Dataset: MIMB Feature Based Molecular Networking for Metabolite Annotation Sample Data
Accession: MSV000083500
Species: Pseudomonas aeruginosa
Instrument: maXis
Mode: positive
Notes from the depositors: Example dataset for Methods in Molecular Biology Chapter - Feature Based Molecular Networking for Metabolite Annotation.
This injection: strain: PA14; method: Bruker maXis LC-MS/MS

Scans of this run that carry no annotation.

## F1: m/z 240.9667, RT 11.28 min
87.043 94
90.978 360
104.992 999
135.006 130
142.164 97
150.111 97
157.083 565
173.079 160
174.015 100
175.036 314
184.135 110
197.115 288
226.214 138
239.133 92

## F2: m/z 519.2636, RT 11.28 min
104.994 24
131.072 17
135.080 18
140.975 22
209.042 18
234.976 27
266.070 18
288.047 18
290.065 18
371.166 23
515.389 88
516.399 37
517.372 101
519.265 999

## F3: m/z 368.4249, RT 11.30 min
58.073 18
60.084 12
86.096 23
95.088 10
124.049 13
135.002 32
137.062 11
157.085 16
163.014 14
283.263 16
324.326 336
325.332 95
326.337 10
368.425 999

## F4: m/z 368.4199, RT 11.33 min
71.085 10
73.029 11
125.024 13
135.003 54
150.973 15
156.180 11
157.083 15
158.088 10
219.058 11
283.262 11
324.322 418
325.326 114
326.331 12
368.421 999

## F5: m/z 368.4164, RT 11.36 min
95.090 9
102.060 8
135.001 21
141.160 9
150.979 9
176.117 9
213.113 9
283.258 13
305.124 9
324.319 376
324.964 9
325.323 107
326.328 10
368.417 999

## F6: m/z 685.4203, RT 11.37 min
150.986 21
215.123 29
248.140 25
283.253 30
461.784 19
495.262 30
496.251 44
551.300 21
552.316 23
664.438 21
681.402 23
683.493 62
683.621 28
685.421 999

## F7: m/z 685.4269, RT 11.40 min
133.085 35
134.999 24
165.009 23
184.978 21
225.039 26
286.996 21
309.277 28
496.269 25
552.324 38
553.330 30
608.389 27
609.389 23
683.517 25
685.425 999

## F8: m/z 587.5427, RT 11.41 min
135.003 11
300.913 10
355.280 10
519.255 115
520.256 45
525.893 39
526.904 18
527.905 12
529.886 23
585.289 14
585.396 12
585.456 12
585.527 12
587.542 999

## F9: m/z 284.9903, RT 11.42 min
135.001 999
136.006 99
150.975 155
215.123 83
229.077 79
229.101 135
230.113 85
240.231 86
243.136 78
281.292 337
282.143 109
282.298 112
283.115 78
283.226 79

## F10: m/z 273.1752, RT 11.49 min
100.081 141
107.090 74
112.969 99
122.070 64
137.010 74
157.097 67
159.074 74
173.087 82
191.094 158
192.099 101
194.108 64
205.106 93
271.162 140
273.175 999

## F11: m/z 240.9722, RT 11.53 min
90.979 679
104.994 999
107.969 92
157.088 377
158.004 121
161.023 116
172.983 291
173.085 145
174.015 208
175.037 494
178.102 145
197.119 140
199.091 89
228.146 91

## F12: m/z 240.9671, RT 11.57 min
90.978 629
104.993 999
113.043 86
123.082 81
157.086 818
161.021 194
171.098 430
172.979 191
173.080 135
174.014 239
175.035 138
184.112 95
184.134 102
239.141 86

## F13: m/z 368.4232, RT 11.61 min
60.084 10
85.100 15
132.986 17
135.001 23
150.978 9
175.035 9
195.999 12
288.082 9
301.100 9
324.323 347
325.328 80
329.247 13
366.130 10
368.422 999

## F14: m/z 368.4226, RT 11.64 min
60.083 30
71.089 14
85.102 17
109.103 11
111.116 13
135.002 23
150.975 11
255.083 12
283.259 16
323.251 11
324.325 335
325.150 12
325.328 94
368.423 999

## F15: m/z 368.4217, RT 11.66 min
60.083 20
71.087 17
86.097 10
95.085 19
109.106 10
123.040 8
135.002 45
157.085 14
283.260 23
324.323 323
325.327 142
325.396 8
326.329 18
368.422 999

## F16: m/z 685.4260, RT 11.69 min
133.084 32
135.003 49
374.126 27
495.253 40
496.262 52
520.273 38
552.322 50
608.386 36
610.400 37
664.447 32
675.084 25
681.559 24
682.607 33
685.427 999

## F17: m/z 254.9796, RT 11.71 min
90.977 534
104.991 999
107.965 245
120.987 248
171.097 256
173.076 336
175.030 256
185.111 385
186.993 300
188.028 410
190.052 187
195.098 239
206.111 173
214.122 253

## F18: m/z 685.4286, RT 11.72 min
99.086 24
135.002 38
283.259 25
341.017 21
495.255 33
496.264 74
497.266 42
535.232 22
537.241 29
552.331 66
665.470 22
681.559 26
682.551 33
685.428 999

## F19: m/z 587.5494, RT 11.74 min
89.061 12
128.959 12
135.003 13
284.995 10
511.885 9
519.261 90
520.261 20
525.898 40
543.909 9
561.926 12
583.523 9
585.469 11
585.538 12
587.549 999

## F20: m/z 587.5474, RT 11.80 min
118.990 17
150.994 16
274.144 16
339.139 17
503.300 14
519.261 160
520.268 60
521.271 19
525.896 51
529.892 18
543.908 17
584.522 20
585.307 15
587.549 999

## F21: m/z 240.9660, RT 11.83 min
90.978 613
104.992 999
106.951 157
107.966 126
152.119 105
157.084 759
161.979 128
170.152 188
173.017 248
174.006 119
175.034 219
177.015 154
177.048 104
199.066 110

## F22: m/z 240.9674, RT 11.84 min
80.948 99
90.978 688
101.063 166
104.993 999
107.969 165
157.086 305
158.086 127
161.018 211
162.020 140
171.099 410
174.015 322
177.013 166
184.134 185
184.982 114

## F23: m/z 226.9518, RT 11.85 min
83.058 76
90.978 999
130.066 58
148.090 145
148.966 102
149.073 60
157.086 554
158.966 93
168.175 67
173.098 71
182.130 89
184.024 66
186.020 65
214.995 63

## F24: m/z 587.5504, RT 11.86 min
135.004 39
311.293 17
313.921 20
329.138 13
368.367 14
519.262 115
519.335 12
520.269 60
525.903 42
530.375 15
543.910 16
544.909 12
545.908 16
587.549 999

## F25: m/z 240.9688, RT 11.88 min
90.979 934
104.995 999
106.948 185
137.133 124
157.085 984
158.088 180
158.967 124
172.983 279
175.036 260
177.020 138
185.086 138
198.226 185
238.152 145
239.092 139

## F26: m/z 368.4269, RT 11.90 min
60.084 19
61.091 11
71.087 28
80.952 14
95.085 13
104.995 11
121.064 11
135.003 43
137.132 9
177.061 8
306.203 9
324.327 327
325.331 73
368.427 999

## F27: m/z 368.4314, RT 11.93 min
71.088 9
85.104 12
87.978 14
123.087 12
135.006 12
158.971 10
257.138 10
282.292 10
283.270 17
284.274 11
324.332 433
325.336 115
326.342 25
368.432 999

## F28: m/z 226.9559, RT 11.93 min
90.979 967
104.998 141
126.057 115
141.080 100
148.087 147
149.072 334
149.141 104
152.123 96
157.088 999
161.020 100
171.105 100
177.118 115
186.107 117
223.136 132

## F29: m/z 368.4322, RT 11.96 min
60.089 11
95.089 13
109.105 10
126.978 11
135.006 48
152.994 10
163.000 16
167.008 11
273.176 11
283.269 9
297.175 10
324.332 308
325.336 135
368.432 999

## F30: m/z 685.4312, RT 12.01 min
150.975 24
325.073 44
381.138 32
383.130 25
439.210 28
496.271 49
519.254 32
552.331 44
608.389 25
664.467 38
681.419 46
682.425 65
683.416 58
685.431 999

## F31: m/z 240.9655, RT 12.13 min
90.978 563
104.992 999
106.950 109
125.096 112
142.129 100
157.084 405
162.994 131
171.098 318
172.982 177
175.032 293
176.067 186
184.168 193
238.141 113
239.162 126

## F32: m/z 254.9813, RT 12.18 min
90.977 429
104.992 999
107.969 241
171.100 235
173.079 201
175.031 228
177.090 141
184.978 132
185.112 200
190.974 119
213.257 136
251.127 116
252.114 112
252.160 137

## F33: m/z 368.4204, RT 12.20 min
80.951 15
81.068 14
90.977 13
97.100 14
135.002 29
147.113 15
303.151 9
313.130 10
313.748 10
324.321 389
325.326 113
326.333 12
366.254 11
368.420 999

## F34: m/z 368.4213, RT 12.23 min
60.082 15
71.084 8
86.098 17
87.099 8
124.935 8
132.984 11
135.004 30
150.975 18
152.968 9
324.323 343
325.326 89
326.324 9
365.191 8
368.421 999

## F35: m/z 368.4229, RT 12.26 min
60.083 20
67.058 10
71.086 21
81.070 13
86.105 24
104.992 9
135.002 73
217.041 13
283.261 17
324.325 408
325.328 120
326.329 18
366.872 8
368.422 999

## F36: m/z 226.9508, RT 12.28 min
90.977 999
95.088 44
104.995 37
146.074 34
148.090 55
149.073 40
157.083 272
161.018 51
163.071 37
164.084 35
172.093 35
186.176 37
196.105 36
212.236 74

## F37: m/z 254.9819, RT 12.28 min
90.978 71
104.993 999
107.967 117
120.963 55
122.929 103
139.076 47
171.104 65
173.014 43
175.034 100
184.977 72
186.992 86
189.047 69
190.972 109
209.101 57

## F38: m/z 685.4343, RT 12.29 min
133.086 21
135.004 27
240.968 23
441.203 22
495.270 32
496.265 56
519.258 31
535.230 25
552.334 46
553.328 24
608.390 38
617.521 46
664.469 25
685.433 999

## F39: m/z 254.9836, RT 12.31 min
90.979 340
104.993 999
105.997 74
107.967 71
109.063 75
163.074 60
172.087 79
173.022 102
174.015 105
175.036 94
179.068 63
185.115 79
186.997 130
252.232 75

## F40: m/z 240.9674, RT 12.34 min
90.977 611
104.993 999
106.948 111
131.164 56
157.092 132
165.092 68
171.100 195
172.979 234
174.015 95
175.033 93
177.017 88
184.889 79
184.977 105
239.094 57

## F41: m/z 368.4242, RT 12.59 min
81.070 25
95.086 56
112.900 23
123.090 22
184.983 28
203.052 34
268.263 999
269.267 185
270.275 34
324.326 487
325.329 213
365.108 21
368.425 625

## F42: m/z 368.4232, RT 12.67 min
159.966 54
163.114 74
230.145 58
231.161 57
267.272 53
268.265 231
269.269 112
270.248 60
324.326 593
325.227 55
325.329 144
326.342 58
331.101 58
368.426 999

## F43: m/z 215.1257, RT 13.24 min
72.938 519
90.905 460
92.902 186
97.991 230
98.976 999
114.951 409
131.931 303
131.975 349
132.957 200
133.926 132
136.931 139
141.970 423
142.954 512
155.977 140

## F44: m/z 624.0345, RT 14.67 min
351.960 28
393.971 47
413.981 27
455.986 40
475.996 35
477.990 53
540.008 106
558.019 55
622.030 999
624.034 37

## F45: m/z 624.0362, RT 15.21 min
393.970 22
455.992 26
475.994 49
477.985 35
540.007 121
541.013 40
558.019 54
622.029 999
624.041 36

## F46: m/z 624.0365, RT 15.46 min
393.969 30
415.968 21
455.987 34
457.985 25
475.992 30
477.988 52
540.007 126
558.018 51
622.029 999
624.036 39

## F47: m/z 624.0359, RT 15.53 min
331.957 20
373.967 20
393.973 30
413.977 37
455.990 27
475.994 36
477.992 42
540.008 153
558.016 37
622.030 999
624.029 34

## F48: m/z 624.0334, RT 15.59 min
351.958 27
413.981 22
415.977 20
455.986 22
475.998 24
477.993 51
540.007 109
558.019 39
622.030 999
624.029 27

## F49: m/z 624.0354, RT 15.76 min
331.951 22
393.972 56
475.994 43
477.989 57
540.006 107
541.007 29
558.016 61
622.028 999
624.037 23

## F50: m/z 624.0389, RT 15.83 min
331.953 22
393.974 35
477.995 53
540.007 113
558.015 55
622.028 999
